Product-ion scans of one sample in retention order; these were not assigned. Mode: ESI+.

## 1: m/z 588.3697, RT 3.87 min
89.0592 999
117.0927 253
125.0977 227
133.0850 890
146.0900 176
147.1002 202
155.1035 160
167.0675 192
168.1058 176
174.1174 224
177.1129 458
221.1451 160
243.1490 266
567.3192 192
567.3477 163
585.3131 192
586.3281 163
586.3639 455

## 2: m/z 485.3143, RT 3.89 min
89.0579 632
97.0645 149
101.0567 160
102.0670 160
111.0725 265
124.0806 192
133.0850 839
151.0872 175
171.0956 175
177.1118 332
184.1125 151
232.1320 151
245.0770 183
251.1749 154
254.1443 149
325.1446 999
482.2790 207
483.2547 513

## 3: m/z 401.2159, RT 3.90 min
83.0840 145
125.0978 101
153.0911 131
156.1175 89
167.0692 150
167.1099 116
171.0983 155
175.1040 123
188.0976 126
241.1234 131
245.0395 106
245.1350 116
276.1565 94
367.2045 94
399.1689 109
399.2349 190
399.3052 207
401.2206 999

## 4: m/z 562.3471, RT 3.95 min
80.0542 243
89.0577 999
103.0751 248
124.0779 222
133.0840 828
144.0773 307
177.1129 568
188.1013 585
195.1122 320
221.1401 367
224.1336 418
232.1287 248
254.1473 282
268.1608 222
279.1740 256
298.1807 252
559.3242 427
560.3414 354

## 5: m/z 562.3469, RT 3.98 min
87.0432 588
89.0586 424
133.0838 734
151.0806 304
177.1134 316
188.1080 386
195.1041 297
210.1121 297
232.1267 304
254.1444 297
333.1674 291
361.1962 335
363.2251 379
407.2325 310
559.3132 999
559.7919 506
560.2852 335
562.3424 626

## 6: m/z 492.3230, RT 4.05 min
89.0597 540
121.1039 377
125.0873 474
133.0850 762
153.0919 392
175.0965 392
177.1109 695
195.1112 363
209.1218 525
245.1337 577
301.1631 629
453.2435 422
471.2599 400
473.2712 451
489.2528 762
489.2863 999
490.2663 525
490.3019 636

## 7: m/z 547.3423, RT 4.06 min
87.0455 466
89.0605 582
111.0827 563
133.0864 796
139.1135 446
177.1092 999
240.9426 475
283.1573 533
307.1757 514
321.1294 524
373.1848 407
430.2971 466
513.2684 427
528.2250 437
544.3063 563
545.2594 640
545.3027 495
545.3472 853

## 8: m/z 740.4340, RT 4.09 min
125.0001 86
162.0538 76
166.0453 76
184.0061 73
184.0724 999
185.0762 108
209.0809 101
261.0552 75
394.2292 82
433.1434 89
455.2258 97
590.2982 76
622.3356 121
737.4298 145
737.4651 160
738.4148 82
738.4580 78
740.4294 777

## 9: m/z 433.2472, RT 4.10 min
97.1040 35
125.0946 249
126.0996 40
143.1060 38
165.0939 38
171.0987 190
189.1122 295
227.1264 810
228.1359 42
233.1105 31
245.1376 999
246.1389 194
377.2298 37
397.2272 162
398.2235 127
415.2332 553
416.2368 160
431.2367 53

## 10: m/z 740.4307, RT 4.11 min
89.0592 57
183.0652 55
184.0733 999
221.0487 55
245.0694 57
255.0843 57
323.0952 53
349.2039 67
375.1975 56
453.2404 55
469.2213 59
471.1799 84
472.1723 80
582.2961 66
597.3108 56
737.4360 92
738.4246 80
740.4371 481

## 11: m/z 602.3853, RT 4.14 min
87.0446 315
89.0595 999
101.0598 692
133.0840 700
137.0603 401
173.1181 551
177.1149 598
191.1269 590
235.1528 401
251.0861 448
267.1737 385
335.2077 354
426.1978 315
471.1860 354
526.3859 307
599.3239 755
599.8551 370
600.3549 417

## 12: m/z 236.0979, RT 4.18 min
83.0859 76
89.0570 54
97.1005 103
125.0932 125
135.0715 64
161.1088 69
165.0726 71
171.0367 133
186.9918 66
200.1123 71
203.0928 66
205.1245 74
207.0474 59
210.1241 66
213.1082 61
226.1069 71
227.0564 145
236.0979 999

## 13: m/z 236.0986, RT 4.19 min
79.0548 95
83.0481 64
85.0645 104
109.0636 98
125.0968 277
147.0476 77
153.0207 66
171.1085 68
186.0755 61
206.9796 57
208.9388 57
213.1021 61
214.1071 66
216.1096 79
217.1596 89
227.0587 125
231.1069 59
236.0982 999

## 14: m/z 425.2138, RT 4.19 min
123.1229 71
127.0789 69
139.1094 203
156.0121 158
192.7786 72
235.1298 132
266.1046 78
285.0176 230
287.0165 165
307.1995 87
343.2251 71
405.2289 85
408.2630 85
409.2118 83
409.2564 118
423.1244 82
423.2329 424
425.2131 999

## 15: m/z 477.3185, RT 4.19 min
83.0451 137
89.0579 161
133.0866 404
140.1165 134
143.1086 140
151.0804 140
211.1365 178
217.1445 158
265.1732 128
287.1203 143
443.2596 137
443.3009 137
457.2090 149
457.2946 146
459.2798 137
474.7787 131
475.1897 155
475.2598 999

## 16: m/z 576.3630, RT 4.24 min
87.0452 469
89.0598 555
121.1029 632
133.0860 768
146.0955 418
177.1147 521
209.1306 487
221.1339 743
227.1313 819
247.0892 435
305.1646 546
350.1682 495
379.2070 469
561.3184 589
573.3022 777
573.3583 990
574.3001 555
576.3552 999

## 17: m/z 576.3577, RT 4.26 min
89.0585 680
133.0866 814
166.0882 484
173.1139 577
207.1350 464
273.1132 453
277.1330 453
361.1986 464
379.2087 525
401.2244 566
419.2244 597
437.2473 494
539.3334 628
559.3561 464
561.3431 649
573.3096 999
573.3587 824
574.2733 690

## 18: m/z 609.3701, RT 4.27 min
89.0578 130
133.0867 190
173.0512 122
177.1126 226
191.1313 216
265.1465 192
297.0602 113
358.2059 122
419.2557 139
437.2057 130
448.9152 120
495.2917 120
606.3098 115
606.3417 110
606.3954 192
607.2839 122
607.3558 476
609.3667 999

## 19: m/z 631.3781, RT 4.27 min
89.0578 232
101.0590 131
109.0627 126
115.0746 111
133.0825 188
161.1357 148
175.1048 114
177.1100 188
193.1282 101
260.0925 109
488.7653 101
577.3304 114
595.3340 114
628.2950 111
628.3575 156
629.3202 129
629.3599 247
631.3779 999

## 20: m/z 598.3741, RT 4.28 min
116.0806 162
133.0879 273
135.0814 123
145.1012 123
153.0909 217
177.1117 226
232.1385 162
243.1567 170
279.1522 215
335.1849 206
437.2366 141
465.2835 176
476.1852 141
561.3731 141
580.3223 126
594.8387 126
595.3455 999
596.3534 573

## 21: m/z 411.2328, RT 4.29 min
125.0972 433
127.1096 475
138.0402 272
153.0885 454
159.1171 307
173.1381 356
203.1385 286
209.1143 566
213.0363 279
213.1226 293
217.1136 258
293.2115 356
373.2437 265
375.2643 454
393.2535 356
409.1868 384
409.2231 999
409.2469 817

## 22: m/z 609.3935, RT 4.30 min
89.0581 542
99.0458 291
99.0816 559
123.0787 331
133.0860 645
153.0901 479
167.1086 320
177.1066 371
197.0518 274
266.1126 297
277.1758 268
487.2339 348
606.3364 274
606.3880 360
606.4085 382
607.2877 559
607.3358 999
607.3684 850

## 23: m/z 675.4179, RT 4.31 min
89.0587 462
99.0470 547
103.0719 452
127.0832 443
133.0844 386
147.1024 443
166.0925 462
209.1072 396
334.2079 377
337.2480 424
349.1939 405
350.1920 405
351.1835 405
351.2131 603
426.2904 386
510.9008 434
672.3934 509
673.4008 999

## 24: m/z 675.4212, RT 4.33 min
87.0436 513
133.0869 376
135.1178 486
146.0876 367
149.0940 394
173.0999 495
177.1121 642
179.1105 394
221.1412 403
265.1409 348
269.1491 550
333.2119 504
531.3663 357
613.6784 394
672.3889 403
672.9091 999
673.3525 367
673.7167 422

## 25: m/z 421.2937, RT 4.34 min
153.0900 155
181.0499 73
193.1205 125
243.1613 79
245.0803 83
249.1433 113
261.1509 95
291.0560 73
311.1578 69
318.8560 67
325.2147 67
361.2428 107
401.2521 91
403.2711 101
405.2626 75
419.2407 870
419.2724 642
421.2894 999

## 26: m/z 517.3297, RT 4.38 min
89.0601 845
99.0818 397
115.0740 419
133.0897 705
143.1046 389
191.1368 389
227.1339 353
231.1584 345
325.1981 382
345.1957 360
364.1999 360
389.1796 433
479.2848 382
495.2778 382
501.2961 360
514.3019 566
514.9734 375
515.2932 999

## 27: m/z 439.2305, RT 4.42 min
113.0590 49
120.0792 51
133.0856 40
156.0148 42
163.1094 56
217.1609 47
227.1268 61
240.1239 58
285.0272 63
295.0870 41
312.1300 54
369.2007 53
419.2625 41
423.3007 56
436.2797 80
437.2128 104
437.2645 171
439.2287 999

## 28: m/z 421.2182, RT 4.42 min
99.0428 99
153.0944 80
211.0933 148
228.1311 93
230.1520 74
233.1132 188
281.1751 83
291.1394 123
295.2065 74
321.1646 80
361.2287 150
362.2368 89
381.1327 72
401.2621 89
419.2029 127
419.2415 643
419.2750 618
421.2220 999

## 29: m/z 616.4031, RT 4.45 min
133.0856 413
177.1105 474
227.9255 525
245.9406 494
247.9321 602
287.9488 438
289.9404 433
331.9546 999
351.9594 571
393.9709 810
413.9826 576
475.9953 556
477.9879 433
540.0073 938
558.0168 979
613.3211 795
613.3652 454
614.3256 551

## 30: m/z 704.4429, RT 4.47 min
86.0974 506
89.0581 520
117.0927 780
137.0595 588
184.0676 616
207.1309 602
309.1674 602
333.1989 602
335.2172 849
359.2209 506
373.1931 657
377.1850 630
499.3507 534
701.3496 999
701.4161 890
702.3130 671
702.4174 725
702.4608 780

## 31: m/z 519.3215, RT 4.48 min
133.0844 68
139.1086 65
147.1079 82
153.0857 80
163.1061 77
179.0996 77
231.1042 77
279.1623 115
359.1982 68
373.2236 74
403.2321 71
417.2539 72
482.7214 66
483.3246 87
499.3201 66
501.2994 274
517.3164 564
519.3278 999

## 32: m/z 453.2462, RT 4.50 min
119.0865 94
125.0945 121
127.0743 86
157.0988 76
185.1340 80
189.1207 94
193.0860 104
209.1146 94
227.1310 123
265.1431 115
277.1995 96
285.0221 84
395.2115 90
437.2697 74
450.2525 98
451.1938 78
451.2678 651
453.2437 999

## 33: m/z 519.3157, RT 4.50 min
113.0582 174
125.0966 298
133.0874 389
177.1114 154
189.1105 151
271.1698 148
307.8641 198
349.1999 151
373.2197 221
391.2214 148
401.2277 154
406.2824 174
417.2487 178
429.1314 181
501.3099 171
502.3010 231
503.3333 208
517.3151 999

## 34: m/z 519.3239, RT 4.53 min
87.0436 73
89.0588 137
109.1002 87
119.0837 70
124.0779 97
131.0678 70
133.0977 85
139.0788 77
187.1015 78
277.0938 71
445.2914 67
502.3208 88
503.3343 108
516.2780 67
517.2670 271
517.3165 433
517.8003 104
519.3301 999

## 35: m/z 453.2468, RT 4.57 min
121.0985 80
125.0976 127
133.0996 85
171.1210 119
181.1154 76
227.1280 88
233.0702 66
267.1744 71
277.1723 107
282.1069 59
293.2022 71
335.1851 70
432.7404 83
450.5007 66
450.9350 102
451.2303 277
451.2664 589
453.2450 999

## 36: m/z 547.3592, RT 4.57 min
79.0531 129
90.0664 129
111.0809 166
113.0569 122
117.0947 124
227.1256 178
237.1202 131
251.1316 129
273.1794 133
291.1585 145
293.1711 126
335.1724 182
411.2763 131
544.2974 164
544.3311 199
545.2839 295
545.3458 454
547.3592 999

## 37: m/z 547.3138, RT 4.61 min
87.0437 453
89.0604 246
99.0773 246
173.1179 242
177.1134 338
190.1157 238
217.1136 234
227.1270 753
245.1387 338
359.2042 638
369.2264 396
373.2142 388
387.1994 434
387.2414 288
401.2203 330
511.2982 526
529.3065 734
545.3441 999

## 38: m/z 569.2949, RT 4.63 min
115.0744 64
121.0619 64
123.0847 59
125.0998 99
133.0820 90
175.1135 61
177.1094 122
223.1363 64
227.1268 84
245.1395 64
381.1865 75
409.2213 68
535.3220 85
566.3752 195
567.3145 269
567.3685 84
567.4197 97
569.2939 999

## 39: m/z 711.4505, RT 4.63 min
89.0603 481
115.0726 253
117.0860 228
133.0848 550
151.1093 303
177.1087 259
184.0722 500
221.1336 392
227.1299 265
333.2531 265
335.2238 278
357.2006 360
377.2136 297
439.1739 221
521.3009 335
708.4229 417
709.3587 860
709.4237 999

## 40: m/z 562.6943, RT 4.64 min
89.0605 886
115.0749 500
116.0808 394
117.0898 387
133.0835 844
144.0784 401
177.1108 971
184.1159 408
235.1534 415
263.1396 436
267.1561 647
389.2326 598
445.2549 500
447.2715 619
503.3130 380
545.3685 450
559.3251 760
560.3348 999

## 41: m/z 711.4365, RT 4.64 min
89.0578 124
125.0956 139
133.0847 367
139.1138 145
177.1087 438
184.0760 278
197.1350 130
221.1391 136
245.1459 174
380.1942 148
512.2600 127
563.2901 157
695.4057 139
708.4082 124
708.4399 142
708.9620 236
709.4564 328
711.4320 999

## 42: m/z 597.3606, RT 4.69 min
89.0598 414
133.0833 205
175.0786 226
177.1124 259
180.1071 234
189.1111 222
191.1254 230
199.1102 280
215.0844 226
319.1840 234
379.2054 209
409.1828 351
577.3215 213
579.3773 234
581.3347 209
594.3019 222
594.3488 247
595.3503 999

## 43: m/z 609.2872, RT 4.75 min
89.0587 258
115.0767 137
131.0716 147
133.0878 232
155.0984 205
167.0878 97
177.1096 133
197.1327 101
209.0758 143
221.1370 151
227.1377 113
273.8273 103
281.1761 117
305.6762 101
605.8509 105
606.4060 262
607.3456 314
609.2911 999

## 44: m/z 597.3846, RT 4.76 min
87.0422 343
89.0607 999
113.0617 245
115.0742 250
117.0873 214
123.0769 219
161.1139 254
177.1139 352
191.1266 223
227.1323 348
246.1477 219
250.1522 277
299.1523 228
379.2060 232
409.2200 228
594.3530 656
595.2731 388
595.3367 968

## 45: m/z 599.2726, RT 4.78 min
89.0597 598
123.0777 170
129.0945 152
133.0848 668
153.0993 152
173.1165 185
177.1114 310
217.1230 173
227.1312 164
239.1531 155
249.1116 194
451.2490 203
581.4132 182
596.3096 191
596.3469 222
597.1905 173
597.3452 999
599.2759 768

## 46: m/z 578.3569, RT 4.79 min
89.0595 583
102.0690 313
117.0926 440
133.0882 417
155.1000 327
171.0983 398
173.1167 322
177.1117 322
227.1235 701
355.2121 303
369.1902 317
395.1997 350
401.2144 379
543.3127 767
575.0038 336
575.3277 999
576.3267 800
576.3575 672

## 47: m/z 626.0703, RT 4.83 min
89.0587 59
133.0854 58
243.9384 29
245.9361 49
269.9357 34
311.9489 26
331.9601 25
393.9715 28
394.9696 32
478.9868 36
540.0078 34
541.0099 74
622.0303 196
623.0313 999
623.3027 29
623.3412 42
624.0351 174
624.3708 50

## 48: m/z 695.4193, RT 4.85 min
87.0446 65
89.0576 86
99.0790 69
115.0755 79
133.0863 163
149.0954 76
173.1218 88
223.1302 79
224.1082 72
249.1101 65
298.1632 65
491.3055 65
537.3044 75
692.0707 133
692.4061 147
693.0824 67
693.4158 153
695.4253 999

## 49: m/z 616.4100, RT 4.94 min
89.0588 610
129.0944 398
133.0845 885
177.1134 423
227.9216 576
243.9400 368
245.9346 546
246.9185 749
267.9406 436
269.9363 440
274.9326 411
393.9732 461
476.0004 364
477.9787 525
540.0021 999
601.3269 402
613.3511 487
614.3469 385

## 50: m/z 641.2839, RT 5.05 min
89.0604 104
115.0756 81
125.0971 74
133.0840 216
177.1115 71
209.0581 76
227.0587 195
227.1253 241
228.1332 76
245.0676 121
263.0837 200
301.0941 85
453.1770 297
469.2422 76
471.1845 118
638.3676 73
639.3320 324
641.2864 999

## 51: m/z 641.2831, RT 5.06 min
133.0844 150
171.1041 62
173.1162 83
209.0507 127
227.0586 190
227.1307 249
245.0672 204
263.0803 190
311.1551 64
453.1842 274
454.1791 81
471.1951 93
603.3827 72
637.3936 81
638.3663 159
638.4039 98
639.3436 211
641.2872 999

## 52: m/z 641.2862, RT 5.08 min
89.0575 274
103.0753 185
115.0749 189
133.0839 217
163.1081 106
173.1204 178
221.1498 106
227.0622 127
227.1273 343
245.0691 237
453.1802 539
471.1863 139
580.3399 155
606.4174 103
638.3931 101
639.3287 204
639.3620 135
641.2836 999

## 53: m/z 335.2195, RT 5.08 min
83.0863 74
93.0698 77
111.0836 63
125.0577 65
181.0973 60
182.0465 79
193.1113 63
211.1135 60
251.1956 70
256.1462 107
287.1149 65
291.1950 72
312.2263 67
319.2691 77
326.1538 77
333.1650 181
333.2009 177
335.2164 999

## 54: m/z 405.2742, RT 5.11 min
99.0473 43
135.0791 81
137.0389 41
147.1085 50
151.0761 47
213.1261 77
219.0824 53
233.1510 44
265.1074 43
289.1810 43
301.2196 41
372.2096 41
383.1857 53
389.2261 43
403.2037 74
403.2386 124
403.2809 102
405.2697 999

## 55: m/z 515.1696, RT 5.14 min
123.0424 101
143.1136 118
171.1155 111
212.0791 135
229.0855 147
240.0798 171
258.0868 144
267.0254 94
274.1622 89
315.1631 111
351.1899 96
417.2587 217
494.2868 108
497.1497 238
512.3431 130
513.2766 144
513.3256 424
515.1707 999

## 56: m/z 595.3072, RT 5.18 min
87.0599 51
89.0587 185
125.0985 57
133.0839 69
147.1048 75
153.0988 59
177.1118 216
191.1237 52
247.1298 63
385.1951 48
403.2342 47
407.2123 132
539.3055 47
575.3712 48
579.3074 48
592.3494 141
593.3234 266
595.3071 999

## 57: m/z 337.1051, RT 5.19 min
84.0765 90
95.0483 86
98.9711 83
125.0923 93
133.0624 83
142.1196 93
151.0899 107
197.1470 93
205.1094 83
209.0765 86
215.1324 104
258.8618 111
271.2071 183
274.1269 86
295.0726 114
335.1735 100
335.2181 861
337.1016 999

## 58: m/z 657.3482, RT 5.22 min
89.0588 780
97.0657 325
115.0749 282
129.0890 275
133.0846 521
171.1028 408
177.1119 315
206.1361 289
227.1265 803
397.2236 421
415.2303 495
451.2332 315
469.2436 999
639.3358 601
641.3384 305
654.3879 312
655.3292 448
655.3756 438

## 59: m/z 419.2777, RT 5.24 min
95.0890 38
173.1235 39
187.1456 62
204.0119 38
233.0850 46
247.0834 39
249.1443 57
251.1220 51
327.2726 53
337.1436 48
338.2144 48
363.2001 40
401.2647 46
402.2551 40
417.1457 65
417.2559 76
417.3223 72
419.2746 999

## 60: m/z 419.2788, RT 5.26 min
101.0615 50
123.0800 60
177.1315 58
183.1779 52
203.0615 52
217.1431 44
221.1566 58
246.1286 42
249.1479 42
255.0983 45
264.0821 44
282.2802 58
294.1730 60
297.0943 44
365.2578 42
401.2609 105
417.2564 306
419.2753 999
